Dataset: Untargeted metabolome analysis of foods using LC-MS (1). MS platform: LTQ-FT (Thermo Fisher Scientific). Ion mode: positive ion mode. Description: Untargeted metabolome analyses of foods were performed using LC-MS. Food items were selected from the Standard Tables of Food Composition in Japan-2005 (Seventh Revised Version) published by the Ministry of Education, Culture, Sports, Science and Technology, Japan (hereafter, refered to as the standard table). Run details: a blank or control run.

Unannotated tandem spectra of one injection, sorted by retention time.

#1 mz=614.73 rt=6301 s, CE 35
• 342.44 : 1.000
• 356.28 : 1.000

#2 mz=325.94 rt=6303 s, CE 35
• 268.23 : 0.536
• 269.11 : 1.000
• 283.95 : 0.165
• 284.94 : 0.947
• 302.25 : 0.114
• 307.54 : 0.102
• 308.38 : 0.118

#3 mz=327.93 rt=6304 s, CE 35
• 212.83 : 0.033
• 283.89 : 0.052
• 286.75 : 1.000
• 309.83 : 0.084

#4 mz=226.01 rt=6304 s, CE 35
• 180.28 : 0.020
• 184.92 : 1.000

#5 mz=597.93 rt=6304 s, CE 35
• 355.79 : 0.424
• 553.35 : 0.603
• 554.13 : 1.000
• 580.43 : 0.505

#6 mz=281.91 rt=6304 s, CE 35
• 240.88 : 1.000
• 246.74 : 0.010
• 247.35 : 0.050
• 258.62 : 0.060
• 261.01 : 0.014
• 265.27 : 0.072

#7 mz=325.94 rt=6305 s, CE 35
• 219.12 : 0.053
• 238.04 : 0.020
• 244.81 : 0.028
• 268.09 : 0.148
• 269.28 : 1.000
• 284.84 : 0.753
• 302.91 : 0.060
• 305.20 : 0.066
• 313.66 : 0.123
• 314.96 : 0.049

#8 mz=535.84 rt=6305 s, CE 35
• 207.36 : 0.511
• 311.96 : 0.270
• 411.26 : 0.185
• 423.92 : 0.449
• 489.74 : 0.167
• 492.04 : 0.463
• 494.27 : 0.428
• 499.80 : 0.403
• 508.80 : 1.000
• 525.98 : 0.228

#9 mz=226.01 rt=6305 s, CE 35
• 182.07 : 0.012
• 184.89 : 1.000
• 204.75 : 0.055
• 205.78 : 0.068
• 212.04 : 0.122
• 214.44 : 0.048

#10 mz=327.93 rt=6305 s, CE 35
• 117.00 : 0.067
• 214.92 : 0.084
• 241.24 : 0.076
• 242.78 : 0.114
• 265.99 : 0.064
• 286.84 : 1.000
• 304.76 : 0.130
• 307.37 : 0.114
• 309.12 : 0.176
• 310.29 : 0.081

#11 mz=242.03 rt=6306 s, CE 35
• 179.74 : 0.011
• 198.86 : 0.011
• 200.89 : 1.000
• 207.47 : 0.015
• 213.84 : 0.026
• 218.65 : 0.034
• 221.46 : 0.202
• 223.91 : 0.029
• 230.36 : 0.117

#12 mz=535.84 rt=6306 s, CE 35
• 423.87 : 0.626
• 453.76 : 0.300
• 491.47 : 0.366
• 494.18 : 1.000
• 494.83 : 0.635
• 506.14 : 0.350
• 507.58 : 0.269
• 508.70 : 0.246
• 513.27 : 0.211
• 514.28 : 0.322

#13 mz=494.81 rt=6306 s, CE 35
• 453.79 : 1.000
• 466.85 : 0.011
• 471.36 : 0.079

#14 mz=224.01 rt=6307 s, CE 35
• 182.91 : 1.000
• 200.89 : 0.017
• 203.24 : 0.030

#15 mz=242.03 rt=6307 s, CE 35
• 197.88 : 0.023
• 200.85 : 1.000
• 214.00 : 0.071
• 221.33 : 0.851
• 221.98 : 0.233
• 228.09 : 0.043
• 229.74 : 0.039
• 230.48 : 0.333
• 232.52 : 0.012
• 241.88 : 0.017

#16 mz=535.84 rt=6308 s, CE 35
• 312.02 : 0.150
• 424.84 : 0.172
• 494.28 : 1.000
• 495.24 : 0.234
• 498.95 : 0.576
• 511.14 : 0.580
• 513.72 : 0.182
• 514.99 : 0.795
• 515.83 : 0.468
• 525.76 : 0.299

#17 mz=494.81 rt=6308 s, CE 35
• 453.83 : 1.000
• 471.04 : 0.035
• 471.74 : 0.043
• 474.11 : 0.012

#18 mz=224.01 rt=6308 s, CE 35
• 157.33 : 0.011
• 165.94 : 0.010
• 182.87 : 1.000
• 200.87 : 0.107
• 203.49 : 0.015
• 211.89 : 0.028
• 212.96 : 0.011
• 221.50 : 0.027

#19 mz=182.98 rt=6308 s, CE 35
• 141.84 : 1.000
• 159.77 : 0.017

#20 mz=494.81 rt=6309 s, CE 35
• 453.90 : 1.000
• 471.44 : 0.073

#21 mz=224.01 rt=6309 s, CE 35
• 182.88 : 1.000
• 200.89 : 0.100
• 203.72 : 0.011

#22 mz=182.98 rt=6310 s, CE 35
• 141.93 : 1.000
• 159.78 : 0.019

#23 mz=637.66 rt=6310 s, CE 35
• 325.10 : 0.682
• 379.49 : 0.544
• 531.65 : 0.244
• 547.51 : 0.723
• 593.71 : 0.688
• 596.71 : 1.000
• 600.73 : 0.814
• 602.33 : 0.391
• 617.27 : 0.732
• 624.09 : 0.314

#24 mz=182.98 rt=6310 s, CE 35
• 141.91 : 1.000
• 159.78 : 0.014

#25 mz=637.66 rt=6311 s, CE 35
• 302.22 : 0.086
• 531.78 : 0.245
• 548.48 : 0.079
• 564.68 : 0.217
• 593.70 : 0.292
• 596.87 : 0.538
• 600.89 : 1.000
• 617.17 : 0.183
• 623.57 : 0.044

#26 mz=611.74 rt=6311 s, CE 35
• 506.05 : 0.317
• 509.71 : 0.321
• 521.78 : 1.000
• 539.61 : 0.225
• 566.63 : 0.239
• 570.54 : 0.815
• 582.11 : 0.494
• 590.50 : 0.626
• 597.59 : 0.643
• 601.91 : 0.847

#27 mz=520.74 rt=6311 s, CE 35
• 476.89 : 0.032
• 479.80 : 1.000
• 497.17 : 0.095
• 499.97 : 0.017
• 501.62 : 0.010

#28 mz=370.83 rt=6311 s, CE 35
• 329.82 : 1.000
• 347.81 : 0.206
• 349.90 : 0.011
• 350.65 : 0.012

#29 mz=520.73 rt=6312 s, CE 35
• 476.80 : 0.016
• 479.83 : 1.000
• 496.00 : 0.026
• 497.24 : 0.040
• 500.29 : 0.010
• 506.97 : 0.018
• 520.70 : 0.012

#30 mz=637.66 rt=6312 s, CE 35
• 547.50 : 0.234
• 548.60 : 0.259
• 565.95 : 0.157
• 617.23 : 1.000

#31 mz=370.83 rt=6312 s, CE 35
• 329.85 : 1.000
• 347.79 : 0.185
• 349.68 : 0.016
• 361.73 : 0.013

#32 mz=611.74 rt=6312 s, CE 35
• 395.30 : 0.129
• 434.12 : 0.278
• 521.72 : 1.000
• 553.39 : 0.125
• 568.47 : 0.172
• 570.54 : 0.160
• 576.06 : 0.388
• 586.47 : 0.148
• 591.28 : 0.440
• 598.60 : 0.518

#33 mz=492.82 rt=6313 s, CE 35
• 269.16 : 0.018
• 422.26 : 0.010
• 451.87 : 1.000
• 455.84 : 0.031
• 456.72 : 0.034
• 469.67 : 0.041
• 472.09 : 0.020
• 479.83 : 0.037

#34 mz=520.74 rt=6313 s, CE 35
• 479.83 : 1.000
• 497.38 : 0.056
• 500.27 : 0.014

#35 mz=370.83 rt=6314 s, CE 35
• 329.82 : 1.000
• 347.84 : 0.296
• 349.77 : 0.022
• 350.57 : 0.037
• 352.37 : 0.012
• 357.24 : 0.050
• 361.60 : 0.019

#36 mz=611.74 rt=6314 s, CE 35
• 399.46 : 0.274
• 456.26 : 0.142
• 521.86 : 0.612
• 537.92 : 0.157
• 562.88 : 0.202
• 565.44 : 0.362
• 574.04 : 0.307
• 575.13 : 1.000
• 587.97 : 0.211
• 597.27 : 0.861

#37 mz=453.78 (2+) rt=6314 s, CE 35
• 318.97 : 0.013
• 319.92 : 0.016
• 363.83 : 1.000
• 379.93 : 0.071
• 380.98 : 0.012
• 408.89 : 0.233
• 412.82 : 0.022
• 433.14 : 0.019
• 438.97 : 0.033

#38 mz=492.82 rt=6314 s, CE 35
• 302.65 : 0.013
• 431.79 : 0.029
• 451.90 : 1.000
• 454.52 : 0.013
• 469.11 : 0.070
• 471.44 : 0.080
• 472.22 : 0.055
• 478.99 : 0.023
• 481.68 : 0.014
• 484.15 : 0.040

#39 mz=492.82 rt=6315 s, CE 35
• 451.80 : 1.000
• 455.23 : 0.014
• 456.09 : 0.035
• 469.38 : 0.101
• 470.37 : 0.025
• 471.87 : 0.135
• 472.74 : 0.054
• 478.82 : 0.041
• 480.79 : 0.022

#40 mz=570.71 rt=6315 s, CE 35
• 351.02 : 0.031
• 464.79 : 0.023
• 480.86 : 0.589
• 496.74 : 1.000
• 497.79 : 0.019
• 509.74 : 0.027
• 529.68 : 0.013
• 550.13 : 0.075
• 554.83 : 0.027
• 562.41 : 0.027

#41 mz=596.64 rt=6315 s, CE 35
• 506.75 : 0.529
• 507.86 : 0.068
• 522.66 : 1.000
• 523.73 : 0.125
• 524.48 : 0.144
• 540.12 : 0.063
• 555.80 : 0.037
• 559.76 : 0.035
• 575.76 : 0.037
• 576.39 : 0.031

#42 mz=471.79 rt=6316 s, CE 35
• 430.59 : 0.287
• 442.05 : 0.251
• 444.84 : 0.151
• 448.63 : 0.361
• 450.86 : 0.270
• 451.67 : 0.284
• 453.88 : 1.000
• 457.67 : 0.609
• 460.31 : 0.296
• 462.91 : 0.297

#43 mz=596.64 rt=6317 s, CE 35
• 505.78 : 0.054
• 506.78 : 0.664
• 507.84 : 0.071
• 521.65 : 0.072
• 522.68 : 1.000
• 523.71 : 0.149
• 524.54 : 0.062
• 540.41 : 0.065
• 552.28 : 0.046
• 555.70 : 0.035

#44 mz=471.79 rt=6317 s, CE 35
• 425.98 : 0.074
• 430.47 : 0.265
• 431.78 : 0.227
• 434.58 : 0.119
• 449.70 : 0.110
• 451.18 : 1.000
• 453.88 : 0.955
• 457.94 : 0.326
• 460.39 : 0.111
• 471.97 : 0.125

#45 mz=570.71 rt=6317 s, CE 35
• 480.85 : 0.507
• 496.77 : 1.000
• 497.89 : 0.059
• 524.64 : 0.044
• 543.16 : 0.045
• 549.74 : 0.055
• 555.72 : 0.047
• 556.41 : 0.052
• 568.54 : 0.060
• 570.39 : 0.045

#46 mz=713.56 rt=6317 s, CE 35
• 596.42 : 0.074
• 622.96 : 0.116
• 623.75 : 1.000
• 639.67 : 0.833
• 640.54 : 0.075
• 642.35 : 0.107
• 677.43 : 0.091
• 687.60 : 0.136
• 690.99 : 0.144
• 697.65 : 0.098

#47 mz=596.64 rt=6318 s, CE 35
• 505.85 : 0.048
• 506.73 : 0.583
• 507.87 : 0.042
• 522.72 : 1.000
• 523.91 : 0.058
• 524.54 : 0.156
• 540.16 : 0.133
• 541.82 : 0.028
• 555.63 : 0.031
• 585.99 : 0.038

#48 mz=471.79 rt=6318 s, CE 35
• 429.87 : 0.116
• 430.90 : 0.103
• 431.80 : 0.127
• 435.42 : 0.118
• 448.36 : 0.061
• 449.87 : 0.110
• 451.12 : 1.000
• 453.87 : 0.460
• 457.70 : 0.175
• 459.31 : 0.090

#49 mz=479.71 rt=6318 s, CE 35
• 389.84 : 1.000
• 407.52 : 0.079
• 417.83 : 0.029
• 434.89 : 0.569
• 435.79 : 0.246
• 451.97 : 0.031
• 453.72 : 0.032
• 459.24 : 0.024
• 464.92 : 0.049
• 470.31 : 0.046

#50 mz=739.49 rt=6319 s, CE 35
• 571.26 : 0.021
• 649.64 : 0.607
• 665.62 : 1.000
• 666.56 : 0.154
• 667.54 : 0.081
• 702.62 : 0.017
• 718.68 : 0.018
• 729.74 : 0.013

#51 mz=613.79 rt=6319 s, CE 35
• 523.81 : 1.000
• 549.69 : 0.139
• 572.50 : 0.331
• 576.66 : 0.162
• 585.41 : 0.206
• 586.05 : 0.168
• 587.63 : 0.180
• 590.60 : 0.241
• 592.40 : 0.263
• 593.11 : 0.152

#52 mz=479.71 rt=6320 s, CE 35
• 389.85 : 1.000
• 390.88 : 0.066
• 407.46 : 0.187
• 434.79 : 0.552
• 435.79 : 0.351
• 436.81 : 0.031
• 443.27 : 0.026
• 452.10 : 0.057
• 458.88 : 0.061
• 465.51 : 0.031

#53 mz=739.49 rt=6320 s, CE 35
• 649.62 : 0.209
• 665.60 : 1.000
• 666.86 : 0.133
• 667.70 : 0.025
• 668.66 : 0.028
• 678.19 : 0.022
• 702.49 : 0.053
• 703.47 : 0.022
• 712.73 : 0.034
• 725.71 : 0.035

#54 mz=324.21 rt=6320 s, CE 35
• 212.06 : 0.036
• 268.13 : 1.000
• 296.30 : 0.011
• 303.82 : 0.032
• 312.80 : 0.015

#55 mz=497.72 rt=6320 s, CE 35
• 356.49 : 0.304
• 363.78 : 0.254
• 423.87 : 0.288
• 453.18 : 0.324
• 474.44 : 0.299
• 476.74 : 1.000
• 477.36 : 0.808
• 479.87 : 0.354
• 484.33 : 0.263
• 486.73 : 0.292

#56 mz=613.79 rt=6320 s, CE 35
• 524.04 : 1.000
• 524.88 : 0.271
• 555.02 : 0.243
• 556.71 : 0.180
• 570.71 : 0.131
• 572.31 : 0.200
• 577.56 : 0.241
• 591.66 : 0.157
• 592.90 : 0.500
• 608.02 : 0.154

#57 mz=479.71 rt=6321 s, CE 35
• 389.72 : 1.000
• 390.60 : 0.047
• 407.65 : 0.098
• 434.76 : 0.467
• 435.85 : 0.397
• 451.86 : 0.044
• 453.49 : 0.014
• 458.85 : 0.052
• 460.65 : 0.033
• 467.65 : 0.034

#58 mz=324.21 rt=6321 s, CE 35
• 212.12 : 0.028
• 268.23 : 1.000
• 303.81 : 0.028
• 304.61 : 0.014
• 305.92 : 0.010
• 312.69 : 0.013

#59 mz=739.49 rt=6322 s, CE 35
• 648.21 : 0.013
• 649.55 : 0.289
• 650.72 : 0.014
• 665.63 : 1.000
• 666.65 : 0.153
• 667.30 : 0.042
• 693.74 : 0.055
• 698.48 : 0.015
• 711.48 : 0.047
• 718.64 : 0.026

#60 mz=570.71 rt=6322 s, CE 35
• 406.82 : 0.019
• 458.89 : 0.014
• 480.85 : 0.488
• 496.82 : 1.000
• 509.59 : 0.040
• 514.53 : 0.032
• 533.80 : 0.021
• 552.87 : 0.046
• 555.97 : 0.033
• 559.04 : 0.044
